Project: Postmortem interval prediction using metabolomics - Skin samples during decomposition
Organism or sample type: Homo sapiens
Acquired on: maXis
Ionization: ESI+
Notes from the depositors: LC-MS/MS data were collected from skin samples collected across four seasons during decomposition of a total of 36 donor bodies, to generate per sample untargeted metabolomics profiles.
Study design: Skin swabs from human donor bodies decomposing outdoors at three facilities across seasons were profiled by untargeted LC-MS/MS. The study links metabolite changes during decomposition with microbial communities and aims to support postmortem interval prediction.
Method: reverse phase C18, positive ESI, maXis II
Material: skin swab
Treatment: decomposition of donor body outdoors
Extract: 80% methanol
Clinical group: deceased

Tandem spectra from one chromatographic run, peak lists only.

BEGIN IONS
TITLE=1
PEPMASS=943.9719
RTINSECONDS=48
901.9744 44
792.8400 51
723.3426 63
653.8981 56
549.0297 53
424.3900 57
365.1258 100
337.0421 49
290.8525 56
279.2377 43
END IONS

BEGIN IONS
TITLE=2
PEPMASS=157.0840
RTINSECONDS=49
157.0824 100
143.9762 12
106.9067 5
END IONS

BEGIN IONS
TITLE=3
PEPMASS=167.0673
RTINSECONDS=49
167.0713 100
162.0016 26
143.9998 19
123.0046 3
105.0363 9
84.9636 10
END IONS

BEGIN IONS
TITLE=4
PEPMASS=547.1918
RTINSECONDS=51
339.1152 5
338.1111 38
338.0791 15
337.1053 100
337.0031 6
234.0789 4
233.0762 6
211.0999 4
207.0621 5
205.2108 4
END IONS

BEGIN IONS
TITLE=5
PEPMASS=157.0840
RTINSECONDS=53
157.0822 100
141.0347 7
111.0778 5
END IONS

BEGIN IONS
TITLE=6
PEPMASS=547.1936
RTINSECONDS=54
470.0500 3
365.1253 5
365.0799 3
339.1108 7
339.0858 5
338.1065 20
338.0168 2
337.1036 100
337.0412 11
233.0805 15
END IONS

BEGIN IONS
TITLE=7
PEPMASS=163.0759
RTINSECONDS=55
163.0728 100
105.0344 36
105.0158 22
89.0627 17
END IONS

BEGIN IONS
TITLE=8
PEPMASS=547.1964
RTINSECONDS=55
386.2159 2
339.1172 2
338.1138 14
338.0276 2
337.1031 100
337.0401 8
336.9923 2
253.0158 2
233.0776 16
203.0320 2
END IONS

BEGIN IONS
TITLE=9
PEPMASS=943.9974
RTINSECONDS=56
944.0004 100
940.9706 8
710.2399 6
701.1581 6
687.3513 6
545.9612 7
366.7952 6
211.0710 7
184.0751 6
175.0363 6
END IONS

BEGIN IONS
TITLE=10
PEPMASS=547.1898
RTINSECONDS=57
365.1348 3
339.1164 2
338.1080 23
338.0470 6
337.1041 100
337.0132 4
336.7600 2
335.2330 2
234.0837 3
233.0791 12
END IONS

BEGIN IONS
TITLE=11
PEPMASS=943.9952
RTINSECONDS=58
943.9896 100
763.9269 6
743.1275 8
643.0568 6
631.9761 5
563.8584 6
557.1010 3
483.1425 8
479.5551 10
446.8591 9
END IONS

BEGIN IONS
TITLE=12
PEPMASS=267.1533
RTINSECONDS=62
267.1565 100
265.2373 6
251.2037 16
155.1400 24
105.0637 22
END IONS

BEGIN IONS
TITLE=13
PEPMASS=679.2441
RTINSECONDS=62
372.0647 4
367.1517 6
366.1344 11
365.1349 100
365.0392 5
355.2699 4
338.1169 19
337.2332 3
337.1075 75
233.0851 3
END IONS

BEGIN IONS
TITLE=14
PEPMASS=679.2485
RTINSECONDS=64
366.1415 18
366.1066 10
365.8199 3
365.1331 100
339.0960 4
338.1035 13
337.1088 62
337.0035 4
287.0396 3
183.0367 4
END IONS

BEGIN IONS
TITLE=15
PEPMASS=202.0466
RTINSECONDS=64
202.0434 100
185.0741 23
178.9818 20
170.0567 23
167.0714 22
165.0925 20
163.0304 19
139.1175 28
89.0618 25
87.0348 17
END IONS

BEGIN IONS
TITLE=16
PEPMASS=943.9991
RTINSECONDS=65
943.9944 100
907.4366 8
529.1036 7
521.0715 8
480.4798 8
337.0918 8
318.9150 7
308.9454 6
285.1075 10
261.1078 9
END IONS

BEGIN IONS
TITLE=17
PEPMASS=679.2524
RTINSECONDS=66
653.0594 3
407.0981 3
366.1294 14
365.1346 100
339.1018 2
338.1182 8
338.0616 5
337.1012 59
323.0913 2
210.0805 3
END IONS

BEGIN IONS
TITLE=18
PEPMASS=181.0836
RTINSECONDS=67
181.0824 100
171.0536 15
171.0289 17
159.9655 29
123.0464 11
111.1119 16
END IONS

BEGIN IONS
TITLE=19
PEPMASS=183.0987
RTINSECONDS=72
183.0999 100
178.9211 9
165.1010 13
165.0798 11
159.9712 13
159.9460 17
131.9751 8
113.9648 11
109.1030 9
97.9942 7
END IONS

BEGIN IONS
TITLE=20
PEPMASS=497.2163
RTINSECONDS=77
463.0927 3
356.1675 4
353.1846 4
338.1036 36
338.0526 4
337.1043 100
336.9832 5
336.1062 6
315.0430 4
261.1118 11
END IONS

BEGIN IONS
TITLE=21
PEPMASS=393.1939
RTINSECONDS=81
377.3357 7
365.2668 8
299.0686 7
235.0805 7
234.0879 47
233.0811 100
190.1138 8
183.1023 10
181.0549 11
167.0318 10
END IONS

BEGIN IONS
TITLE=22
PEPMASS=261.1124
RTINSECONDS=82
261.1114 100
223.0457 1
203.0963 1
199.0674 2
193.0367 3
183.1391 1
183.1035 1
149.1312 2
127.1044 1
101.0592 2
END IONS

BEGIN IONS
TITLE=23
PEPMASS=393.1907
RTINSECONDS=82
391.1222 10
370.1300 5
293.9913 7
234.0797 11
233.0782 100
232.0753 4
221.0823 5
195.1041 6
183.1005 12
183.0831 10
END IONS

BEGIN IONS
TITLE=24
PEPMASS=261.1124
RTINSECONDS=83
259.2739 74
243.0295 35
225.0819 52
211.0917 83
201.9840 64
143.0992 24
129.9680 50
107.0856 65
97.1005 100
END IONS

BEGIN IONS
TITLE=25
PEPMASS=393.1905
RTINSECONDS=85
391.1699 5
371.0427 5
304.0924 6
235.0575 8
234.0853 15
234.0559 5
233.0758 100
233.0407 17
204.0275 7
183.1082 9
END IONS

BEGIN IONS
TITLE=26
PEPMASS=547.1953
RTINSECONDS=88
476.1012 4
417.0977 3
363.2131 4
340.3021 3
338.1089 39
337.1096 100
311.2609 4
283.0274 3
246.0987 4
233.0730 12
END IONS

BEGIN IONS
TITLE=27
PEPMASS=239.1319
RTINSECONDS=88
181.1120 19
163.0714 100
141.9541 5
133.0909 15
113.0625 22
105.0362 28
END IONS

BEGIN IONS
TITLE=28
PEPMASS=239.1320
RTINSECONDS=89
236.0613 17
221.0420 20
181.0067 20
175.0082 21
164.0784 24
163.0788 100
163.0552 20
134.0862 25
117.0961 19
105.0364 19
END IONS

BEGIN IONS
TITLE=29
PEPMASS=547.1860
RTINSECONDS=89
503.3252 3
503.1629 3
407.0608 3
387.1694 4
338.1110 28
338.0262 4
337.1013 100
336.2077 3
234.0620 9
233.0749 18
END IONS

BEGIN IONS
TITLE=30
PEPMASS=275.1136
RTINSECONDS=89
259.1035 17
257.2084 100
216.9662 66
163.1212 62
END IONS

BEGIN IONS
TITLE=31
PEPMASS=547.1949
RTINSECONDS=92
545.1590 3
420.1255 2
365.1396 3
338.1412 3
338.0997 11
337.1073 100
337.0063 3
321.1813 3
241.0881 3
233.0774 17
END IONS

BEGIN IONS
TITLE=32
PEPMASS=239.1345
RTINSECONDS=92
165.0954 7
163.0766 100
133.0943 39
133.0806 36
96.0874 23
END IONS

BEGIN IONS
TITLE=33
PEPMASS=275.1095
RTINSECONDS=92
233.1067 100
105.0273 59
END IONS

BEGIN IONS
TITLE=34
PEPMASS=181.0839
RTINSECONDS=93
181.0832 100
173.0461 4
159.9747 11
141.9614 4
125.0638 4
109.0222 3
106.0313 3
END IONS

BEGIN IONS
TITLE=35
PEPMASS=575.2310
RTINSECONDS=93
366.1309 10
365.1369 66
365.0981 22
339.2174 7
338.1019 16
337.1047 100
337.0453 9
262.1024 20
261.1106 43
233.0844 12
END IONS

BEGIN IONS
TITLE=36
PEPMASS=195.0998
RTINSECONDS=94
195.1029 100
111.0482 49
END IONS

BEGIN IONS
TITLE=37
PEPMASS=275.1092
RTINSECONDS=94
275.1082 100
257.2096 9
255.1869 12
247.0679 7
246.9268 8
231.0682 8
END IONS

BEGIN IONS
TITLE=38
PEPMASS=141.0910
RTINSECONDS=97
141.0876 100
131.9749 11
123.0840 11
114.0620 13
113.0921 21
97.0678 32
97.0420 14
96.9735 10
95.0782 15
95.0635 17
END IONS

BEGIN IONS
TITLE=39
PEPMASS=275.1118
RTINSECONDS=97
275.1100 100
273.0685 10
266.9255 4
257.1105 9
221.1209 9
167.1025 9
END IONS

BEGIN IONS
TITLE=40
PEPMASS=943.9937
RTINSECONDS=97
943.9896 100
845.9551 6
844.5658 6
689.3854 9
664.2813 6
608.2810 8
565.9573 10
509.8353 11
388.8953 7
337.0824 9
END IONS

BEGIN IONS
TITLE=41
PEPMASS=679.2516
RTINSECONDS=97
366.1349 25
365.1312 100
365.0733 9
338.1060 6
338.0563 6
337.1033 48
319.1822 6
310.0320 4
205.0901 4
163.0685 4
END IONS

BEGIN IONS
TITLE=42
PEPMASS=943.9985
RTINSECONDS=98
943.9935 100
898.9657 4
696.9632 4
639.9072 6
633.1520 4
599.0810 4
501.1981 6
371.1682 6
253.0084 6
234.0915 5
END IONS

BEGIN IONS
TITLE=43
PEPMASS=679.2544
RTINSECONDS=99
552.9053 4
452.2597 4
367.1415 8
366.1373 32
365.1361 100
339.2376 4
338.0962 17
337.1060 69
318.1741 4
123.0419 5
END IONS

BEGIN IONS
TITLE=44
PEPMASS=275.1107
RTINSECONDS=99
275.1143 100
259.1753 8
259.1184 15
251.0592 9
248.0768 9
215.0652 19
193.0255 20
END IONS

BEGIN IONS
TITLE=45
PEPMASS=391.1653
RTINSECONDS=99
389.2879 7
367.2438 8
267.0124 7
237.0685 12
234.0735 13
233.0822 100
181.0938 7
181.0582 12
169.0288 12
149.0289 9
END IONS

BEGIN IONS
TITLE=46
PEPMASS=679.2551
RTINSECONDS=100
366.1346 15
366.0760 4
365.1317 100
339.2233 3
339.0941 7
338.1029 10
337.1030 58
337.0375 4
243.1069 5
161.0596 4
END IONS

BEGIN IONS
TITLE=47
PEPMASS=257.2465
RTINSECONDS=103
240.1488 16
239.1451 100
221.0730 11
201.1717 8
180.0716 12
163.0394 13
133.0870 13
123.0858 18
103.0782 14
END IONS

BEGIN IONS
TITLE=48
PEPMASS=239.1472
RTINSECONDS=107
239.1502 100
195.0585 9
177.1112 11
167.1090 15
164.0828 10
163.0732 59
133.0882 42
105.0359 27
98.0077 8
89.0586 15
END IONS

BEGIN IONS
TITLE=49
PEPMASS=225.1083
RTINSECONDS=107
225.1106 100
223.0919 12
209.2035 6
207.0943 13
207.0539 4
197.9931 10
181.0477 9
141.0833 7
121.0926 9
111.1218 9
END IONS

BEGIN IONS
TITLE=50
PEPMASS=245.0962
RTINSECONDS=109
245.0999 100
243.0838 7
208.9188 5
199.0656 6
180.0744 12
163.1391 6
156.0753 7
105.0610 8
92.0574 9
END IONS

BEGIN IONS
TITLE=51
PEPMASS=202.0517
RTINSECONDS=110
202.0486 100
183.1012 25
165.0915 15
127.0812 25
END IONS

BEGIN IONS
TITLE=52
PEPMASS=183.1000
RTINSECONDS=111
183.0979 100
177.9728 11
166.0967 10
166.0756 9
165.0910 27
165.0226 11
159.9655 33
127.0483 9
93.0662 10
84.9343 9
END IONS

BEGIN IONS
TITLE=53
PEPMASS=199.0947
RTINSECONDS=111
199.0918 100
183.1043 8
181.1136 10
181.0929 11
181.0640 6
176.9760 8
159.9663 11
139.0966 8
128.9507 8
121.0684 12
END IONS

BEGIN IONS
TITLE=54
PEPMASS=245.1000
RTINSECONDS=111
245.0983 100
228.0537 17
221.0726 8
203.0130 22
202.2374 5
193.1147 14
163.1127 7
END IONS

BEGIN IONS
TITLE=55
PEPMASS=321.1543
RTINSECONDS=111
319.1850 32
305.1435 39
303.1483 100
303.1102 70
277.0989 29
249.0635 44
239.1830 27
221.0713 31
147.0935 19
145.0777 31
END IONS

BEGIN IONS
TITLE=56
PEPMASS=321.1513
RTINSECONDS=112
321.1526 100
304.1465 5
303.1427 49
303.0903 6
303.0545 4
277.9922 4
277.0760 3
229.1592 6
219.1792 3
219.0405 5
END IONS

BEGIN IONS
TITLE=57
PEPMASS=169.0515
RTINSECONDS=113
169.0503 100
151.0710 11
141.0530 11
125.0560 25
111.0044 19
109.0288 16
END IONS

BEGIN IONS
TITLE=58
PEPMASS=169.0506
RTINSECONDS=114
169.0521 100
153.0855 11
142.0444 4
141.0563 27
141.0332 15
125.0812 14
97.0956 13
97.0616 8
END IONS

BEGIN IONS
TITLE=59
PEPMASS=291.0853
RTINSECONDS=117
259.1193 40
223.0908 28
207.0756 23
165.0556 100
164.0364 28
147.0428 18
139.0448 41
139.0185 57
125.0519 17
119.0524 22
END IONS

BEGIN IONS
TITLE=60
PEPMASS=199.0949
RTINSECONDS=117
199.0926 100
183.1016 17
183.0689 11
182.1594 19
181.0875 16
177.9594 7
139.0721 14
123.0584 11
99.0345 12
END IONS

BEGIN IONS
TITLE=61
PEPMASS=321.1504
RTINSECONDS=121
321.1534 100
319.1976 7
319.1420 51
304.1430 16
303.2274 5
303.1416 34
303.0925 5
231.0947 11
191.0350 9
184.8818 9
END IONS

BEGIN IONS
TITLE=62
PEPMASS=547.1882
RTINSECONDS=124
399.1166 3
365.1644 3
338.1021 15
337.1067 100
337.0018 5
261.1139 4
234.0859 4
233.0779 15
197.0444 3
185.0877 3
END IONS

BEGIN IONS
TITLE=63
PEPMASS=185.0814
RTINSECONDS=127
185.0838 100
171.0349 13
166.0947 21
165.0965 23
155.0593 21
153.0548 17
151.0272 17
142.0434 15
139.0725 22
126.0556 15
END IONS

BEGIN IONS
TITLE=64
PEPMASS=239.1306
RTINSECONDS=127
237.0963 18
235.0378 22
220.2129 17
213.0480 26
181.1533 18
164.0702 26
163.0757 100
109.0957 23
97.0931 19
95.0429 19
END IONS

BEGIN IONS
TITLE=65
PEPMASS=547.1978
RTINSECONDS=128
545.1127 5
339.1217 4
338.1080 16
338.0676 3
337.1009 100
336.9874 4
321.1166 3
233.0811 15
233.0390 4
175.0574 3
END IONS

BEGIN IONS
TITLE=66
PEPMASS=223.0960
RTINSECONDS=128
223.0931 100
221.0644 14
211.1419 22
181.0843 15
137.0948 20
111.0804 19
END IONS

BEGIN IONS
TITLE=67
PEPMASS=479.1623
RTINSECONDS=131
479.1593 100
415.1897 9
261.1018 6
241.1347 9
233.0565 7
227.0896 8
209.0763 15
194.0519 7
185.0776 19
179.0329 9
END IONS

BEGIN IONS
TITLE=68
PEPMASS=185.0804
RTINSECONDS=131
185.0770 100
169.0872 14
167.1079 30
167.0538 9
159.9511 13
154.0655 28
153.0527 47
139.0507 10
123.0869 12
123.0100 10
END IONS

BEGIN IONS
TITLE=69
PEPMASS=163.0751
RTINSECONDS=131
163.0731 100
139.9853 7
105.0368 24
END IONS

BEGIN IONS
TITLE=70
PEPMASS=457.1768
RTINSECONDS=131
457.1777 100
445.1061 11
394.2111 14
394.1573 11
393.2047 55
291.0857 9
264.1774 12
262.1156 11
261.1111 39
196.0732 9
END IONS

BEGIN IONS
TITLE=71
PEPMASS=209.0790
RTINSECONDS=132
193.1332 38
187.9902 38
178.0589 44
175.0987 58
149.0623 100
149.0393 49
109.0691 54
105.0308 67
99.0449 96
89.0632 56
END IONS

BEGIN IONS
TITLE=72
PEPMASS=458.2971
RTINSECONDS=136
393.2127 69
308.2165 73
306.0338 90
261.1099 79
249.0449 77
192.8646 71
176.1206 100
163.0362 78
132.1074 82
88.0816 100
END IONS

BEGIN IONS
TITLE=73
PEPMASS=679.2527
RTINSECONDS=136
596.2414 4
367.1476 4
367.1288 5
366.1368 18
365.1337 100
364.0089 5
338.1153 10
338.0684 4
337.1037 52
235.0785 4
END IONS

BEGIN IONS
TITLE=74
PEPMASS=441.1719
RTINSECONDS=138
441.1741 100
327.1806 6
327.1356 7
289.1203 8
267.1241 10
252.1286 7
251.0784 6
234.0808 6
233.0746 34
167.0363 6
END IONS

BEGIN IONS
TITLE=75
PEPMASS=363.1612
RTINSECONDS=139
363.1613 100
361.2167 1
361.1673 1
361.1220 1
305.1592 7
305.1080 2
247.0949 1
189.0469 1
163.0713 1
105.0416 1
END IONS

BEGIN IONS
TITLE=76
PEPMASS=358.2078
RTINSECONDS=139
358.2058 43
342.1907 42
341.1781 100
338.0888 32
175.0896 48
163.0734 63
107.0662 29
105.0374 29
103.0346 41
89.0670 30
END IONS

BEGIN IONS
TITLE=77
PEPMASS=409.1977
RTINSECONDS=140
409.1971 100
407.1810 8
392.2089 10
391.1939 12
366.1368 9
365.1603 10
339.2233 6
307.1046 6
277.0946 6
210.9379 6
END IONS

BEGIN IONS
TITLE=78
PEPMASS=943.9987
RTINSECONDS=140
943.9989 100
707.0399 10
517.7062 12
511.1498 9
480.4502 12
323.0463 10
303.0787 12
286.0531 11
240.1026 15
171.1032 17
END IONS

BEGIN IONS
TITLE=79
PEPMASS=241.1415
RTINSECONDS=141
241.1408 100
223.1564 12
223.0931 8
207.1318 7
179.0904 7
164.0731 11
139.1122 9
124.0278 10
115.0756 7
111.0807 7
END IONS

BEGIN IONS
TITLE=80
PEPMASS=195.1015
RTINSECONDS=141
195.0992 100
179.0759 7
172.9809 19
167.1059 16
162.0705 12
151.0407 14
139.0725 13
END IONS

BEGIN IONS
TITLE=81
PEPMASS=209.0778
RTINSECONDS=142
209.0776 100
198.0420 3
192.0761 3
191.0939 4
190.1222 5
181.0972 3
149.0598 16
135.0896 3
105.0326 11
99.0442 4
END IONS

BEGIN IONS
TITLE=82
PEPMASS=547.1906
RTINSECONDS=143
545.2307 18
545.1889 4
545.1446 4
482.2686 5
481.2704 19
365.1360 5
338.1169 16
337.1056 100
337.0000 5
233.0764 12
END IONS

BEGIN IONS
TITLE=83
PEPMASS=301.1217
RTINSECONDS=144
299.2063 80
299.1382 93
289.0274 69
265.1443 97
251.0582 79
211.7891 73
206.0219 67
165.0346 100
127.1124 63
125.0593 80
END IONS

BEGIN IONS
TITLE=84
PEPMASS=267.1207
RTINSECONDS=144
265.1320 38
261.0661 90
259.0367 100
251.1305 49
250.1176 51
249.1068 75
163.1419 49
125.0937 63
107.0791 37
97.0330 62
END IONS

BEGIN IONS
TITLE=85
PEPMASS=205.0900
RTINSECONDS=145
205.0935 100
189.0436 32
187.0961 28
171.0376 19
161.0620 16
159.0942 17
147.0418 19
135.0501 27
123.0787 19
116.0780 22
END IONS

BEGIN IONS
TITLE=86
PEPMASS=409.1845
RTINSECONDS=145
409.1869 100
407.1871 75
391.1953 7
339.2160 5
265.0761 4
249.0750 6
219.0696 4
209.0793 5
182.0818 4
179.0581 5
END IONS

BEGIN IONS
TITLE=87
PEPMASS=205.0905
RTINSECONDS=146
205.0894 100
183.0870 34
183.0569 39
161.0702 32
151.1120 14
149.1002 19
149.0772 12
136.9781 13
113.0625 20
104.9979 14
END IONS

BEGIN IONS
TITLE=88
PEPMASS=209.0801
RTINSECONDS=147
209.0779 100
195.0717 11
177.0588 18
167.1037 14
151.0399 15
150.0509 17
149.0638 46
133.0981 15
105.0376 34
99.0789 17
END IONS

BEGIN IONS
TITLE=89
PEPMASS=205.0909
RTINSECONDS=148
205.0885 100
190.0399 24
189.0480 23
189.0059 23
186.1198 25
183.0595 24
171.1105 21
161.0767 22
106.0521 18
105.0391 22
END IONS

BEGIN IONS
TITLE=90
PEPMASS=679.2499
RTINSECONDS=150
467.1880 3
467.1551 3
368.1491 3
366.1428 34
365.1360 100
365.0252 3
339.1110 4
338.1050 11
337.1036 47
337.0470 4
END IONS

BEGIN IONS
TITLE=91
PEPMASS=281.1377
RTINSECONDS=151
281.1353 100
265.1392 39
265.1102 13
265.0886 9
263.2466 11
263.1249 10
255.0067 9
247.2394 12
176.1123 9
171.1404 10
END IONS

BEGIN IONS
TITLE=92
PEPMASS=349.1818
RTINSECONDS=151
349.1816 100
347.0966 9
332.6578 6
315.1390 7
283.1049 8
281.1068 6
257.1290 7
181.0886 6
159.1067 11
137.0504 6
END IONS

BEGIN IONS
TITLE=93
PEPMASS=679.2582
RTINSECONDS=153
367.1482 6
366.1276 19
365.3023 5
365.1380 100
339.1197 8
338.0910 13
337.1089 46
337.0553 7
291.0297 5
273.0825 4
END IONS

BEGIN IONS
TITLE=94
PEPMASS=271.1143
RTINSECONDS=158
271.1118 100
269.1334 22
253.1446 21
247.0285 62
219.1008 21
211.9738 21
210.9104 17
209.1568 17
175.0600 20
148.9528 19
END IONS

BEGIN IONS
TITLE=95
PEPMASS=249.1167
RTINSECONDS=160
249.1166 100
235.0626 5
233.0686 14
231.1139 3
228.1093 4
227.1052 15
207.0649 4
207.0279 4
205.0818 3
189.0492 5
END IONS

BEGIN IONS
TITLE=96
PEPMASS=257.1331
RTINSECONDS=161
247.0673 100
241.1396 93
228.0858 93
215.0381 84
210.1183 99
199.0966 79
177.0856 82
159.1414 97
125.0966 81
117.0534 93
END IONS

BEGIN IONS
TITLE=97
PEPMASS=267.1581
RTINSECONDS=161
267.1542 100
251.1183 3
250.1148 11
249.1111 52
219.1046 3
204.0752 5
177.0949 4
161.0946 3
159.0814 7
159.0619 5
END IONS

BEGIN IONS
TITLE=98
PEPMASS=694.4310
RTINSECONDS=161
483.1246 80
453.1702 82
383.2507 90
306.1665 80
287.0480 93
278.1870 93
278.0691 86
268.1468 83
257.1347 100
241.1425 90
END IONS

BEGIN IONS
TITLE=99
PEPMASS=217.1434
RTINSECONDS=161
217.1404 100
215.0192 22
188.1698 23
160.9928 25
148.0445 16
135.1082 23
124.8591 16
105.0186 26
END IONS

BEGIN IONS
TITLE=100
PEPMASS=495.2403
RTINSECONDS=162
495.2400 100
493.1939 1
439.2403 2
438.2350 2
437.2384 9
350.1124 1
337.0892 2
283.1472 2
267.1408 3
239.1066 1
END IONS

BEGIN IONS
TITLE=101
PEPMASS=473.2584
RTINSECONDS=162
473.2589 18
459.2797 100
265.1505 10
261.1053 15
221.1399 11
177.1124 31
175.0944 11
133.0872 23
133.0717 11
89.0564 11
END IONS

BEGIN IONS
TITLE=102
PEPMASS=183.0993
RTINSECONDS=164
183.0955 100
167.0504 8
165.1057 8
160.9672 5
160.2073 3
159.9739 13
149.0296 3
136.0767 8
127.0248 2
109.0318 11
END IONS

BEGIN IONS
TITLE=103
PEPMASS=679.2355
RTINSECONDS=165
367.1805 5
367.1466 10
366.1395 24
365.1347 100
338.1026 7
338.0670 8
337.1092 43
337.0493 5
243.1522 3
157.0701 3
END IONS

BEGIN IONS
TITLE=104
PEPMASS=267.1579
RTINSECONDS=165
267.1541 100
265.2444 14
265.1372 7
250.1094 16
249.1108 24
207.1206 7
205.0781 10
179.0170 9
171.1239 8
157.0022 9
END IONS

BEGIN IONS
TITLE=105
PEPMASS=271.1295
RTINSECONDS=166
251.0840 50
249.1079 59
235.0978 34
233.0683 100
227.0853 25
218.0919 24
207.0520 35
189.0472 23
183.0810 21
152.0608 24
END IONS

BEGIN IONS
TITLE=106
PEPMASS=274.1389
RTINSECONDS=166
252.0874 53
241.1405 100
229.1244 54
207.0737 53
199.0734 71
189.0957 58
181.0898 56
167.1340 53
111.0406 52
99.0461 69
END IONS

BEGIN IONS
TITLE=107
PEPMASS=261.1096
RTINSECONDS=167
261.1086 100
245.0775 7
243.1417 6
243.1088 6
225.1082 6
219.0869 6
147.0408 6
133.0833 7
107.0842 7
89.0611 6
END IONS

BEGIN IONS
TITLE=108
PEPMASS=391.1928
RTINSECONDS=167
391.1898 100
389.1108 10
375.1659 10
277.0052 14
271.1300 21
237.0810 10
233.0813 19
207.1101 21
193.1044 10
108.0611 17
END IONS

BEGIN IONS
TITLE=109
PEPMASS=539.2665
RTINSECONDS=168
539.2659 100
482.2731 2
481.2653 7
481.2425 5
481.1674 4
338.1085 2
337.0995 5
297.1625 3
293.1242 2
267.1530 2
END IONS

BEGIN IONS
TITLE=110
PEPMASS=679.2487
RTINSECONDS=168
677.3005 3
367.1492 5
367.0394 3
366.1348 29
365.1909 4
365.1343 100
365.0433 5
338.1111 17
337.1043 61
165.1193 3
END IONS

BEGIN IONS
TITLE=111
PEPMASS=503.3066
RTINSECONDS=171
503.2996 100
283.1814 22
275.0835 14
239.1553 18
233.0784 14
229.1280 15
177.1138 73
177.0796 12
133.0900 73
89.0618 52
END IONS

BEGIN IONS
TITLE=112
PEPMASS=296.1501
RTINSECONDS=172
296.1508 100
279.2009 14
221.0745 14
219.0935 20
199.0750 14
181.0423 18
179.1098 15
169.1341 14
107.0428 20
97.1031 16
END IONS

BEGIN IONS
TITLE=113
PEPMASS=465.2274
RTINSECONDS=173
465.2275 100
463.1664 6
419.2081 5
251.0981 6
249.0985 6
232.0752 5
187.0801 5
181.0421 6
155.1483 7
133.0910 7
END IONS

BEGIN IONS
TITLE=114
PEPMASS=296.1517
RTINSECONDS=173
294.1714 96
291.0759 73
279.1619 93
277.2226 75
259.1993 78
223.0760 78
201.1232 71
170.1227 95
169.0508 74
123.0941 100
END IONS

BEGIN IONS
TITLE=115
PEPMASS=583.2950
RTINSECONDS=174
583.2914 100
526.2906 5
525.2813 11
473.1286 3
337.1081 14
331.1066 2
321.1189 2
268.1627 4
268.1443 3
267.1590 39
END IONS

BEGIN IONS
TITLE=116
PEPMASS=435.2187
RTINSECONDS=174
435.2229 100
416.2645 3
376.2238 3
343.0605 3
331.1662 4
250.1293 3
249.1471 3
246.1773 3
225.1205 3
127.0785 4
END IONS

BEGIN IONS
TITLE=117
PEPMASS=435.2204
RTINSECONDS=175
435.2187 100
433.1974 34
385.6757 27
290.1257 24
269.0923 22
233.0760 46
192.1222 33
182.1182 35
133.0859 40
89.0299 21
END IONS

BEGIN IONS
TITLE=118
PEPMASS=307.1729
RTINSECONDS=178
283.1628 56
237.1065 55
216.0279 51
215.0940 55
205.0916 55
188.0996 88
175.0934 58
123.0824 71
97.0269 53
89.0608 100
END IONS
